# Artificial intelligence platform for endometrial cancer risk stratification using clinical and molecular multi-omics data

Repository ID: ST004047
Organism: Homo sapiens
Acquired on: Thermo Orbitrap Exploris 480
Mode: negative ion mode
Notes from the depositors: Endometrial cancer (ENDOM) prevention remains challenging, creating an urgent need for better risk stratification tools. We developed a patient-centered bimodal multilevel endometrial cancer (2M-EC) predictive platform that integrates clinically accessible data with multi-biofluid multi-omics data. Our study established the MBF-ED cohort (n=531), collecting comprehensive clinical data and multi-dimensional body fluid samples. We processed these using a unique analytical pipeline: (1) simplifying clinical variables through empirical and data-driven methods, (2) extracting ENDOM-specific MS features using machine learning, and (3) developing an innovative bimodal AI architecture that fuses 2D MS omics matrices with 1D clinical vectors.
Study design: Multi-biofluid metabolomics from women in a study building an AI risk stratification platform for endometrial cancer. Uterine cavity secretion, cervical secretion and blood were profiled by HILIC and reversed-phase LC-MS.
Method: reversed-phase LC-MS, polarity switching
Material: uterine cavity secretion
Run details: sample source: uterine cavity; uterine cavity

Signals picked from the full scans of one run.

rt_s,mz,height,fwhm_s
450,96.960,1.3e6,3
450,329.138,6.5e5,3
450,339.166,6.1e5,3
450,234.103,4.6e5,3
450,398.937,4.3e6,4
450,239.067,1.2e6,5
450,353.826,7.1e5,5
450,262.091,6.0e5,3
451,249.186,1.8e6,5
451,449.327,1.7e6,5
451,359.223,6.7e5,12
451,241.181,6.5e5,5
452,321.147,1.2e6,5
452,225.111,8.7e5,4
452,242.101,6.9e5,3
452,447.312,4.8e5,7
452,251.126,4.6e6,3
452,283.191,2.9e6,4
452,237.111,1.1e6,4
452,254.101,8.8e5,3
452,361.237,6.9e5,4
452,349.236,5.6e5,3
452,305.174,4.5e5,5
453,323.223,1.9e6,4
453,271.191,1.7e6,3
454,209.118,7.0e5,3
454,479.265,4.9e5,3
454,196.089,4.6e5,5
454,96.960,1.4e6,13
455,121.030,3.3e6,5
455,313.078,3.1e6,3
455,297.047,2.4e6,3
455,91.022,2.2e6,3
455,447.135,6.9e5,4
455,74.991,6.6e5,3
455,93.001,5.4e5,3
455,189.140,5.3e5,3
455,223.028,5.1e5,6
455,185.911,4.8e5,54
455,300.254,4.6e5,3
456,205.160,4.3e6,3
456,362.159,3.9e6,3
456,381.166,3.1e6,4
456,345.168,2.1e6,4
456,233.191,1.5e6,4
456,577.351,1.4e6,3
456,335.140,1.3e6,4
456,231.175,1.2e6,3
456,116.921,1.1e6,15
456,367.148,8.9e5,3
456,599.333,8.3e5,3
456,367.212,7.6e5,3
456,384.140,7.1e5,3
456,335.223,1.3e6,15
456,279.197,1.2e6,5
456,288.620,6.9e5,15
457,83.025,4.7e6,9
457,323.163,4.6e5,4
458,511.249,6.8e5,3
458,322.103,5.8e5,5
458,215.165,4.3e6,3
458,281.152,3.8e6,4
458,319.129,1.3e6,5
458,78.959,1.3e6,3
458,321.168,4.8e5,4
459,295.191,7.5e5,5
459,297.168,5.0e5,4
460,275.165,3.2e6,6
460,227.202,2.5e6,4
460,498.289,2.2e6,5
460,291.160,7.0e5,5
460,205.123,4.5e5,3
460,101.934,1.7e6,12
460,307.122,9.4e5,3
460,278.122,6.2e5,4
460,257.212,5.1e5,5
461,425.200,1.4e6,5
461,346.975,1.1e6,4
461,263.129,6.5e5,5
462,512.269,1.2e6,5
462,223.113,1.1e6,7
462,241.181,7.9e5,4
462,534.250,6.3e5,6
462,491.184,6.0e5,3
462,127.001,1.4e6,140
462,337.238,1.0e6,17
462,164.084,5.1e5,3
463,121.029,3.0e6,17
463,101.061,1.0e6,134
463,257.176,7.4e5,4
463,281.140,5.8e5,4
464,83.025,4.7e6,7
464,337.133,5.8e5,4
464,333.207,2.0e6,4
464,220.147,1.9e6,3
464,323.186,8.8e5,3
464,277.144,8.2e5,4
464,367.159,6.9e5,34
465,345.265,2.1e6,4
465,265.181,5.2e5,5
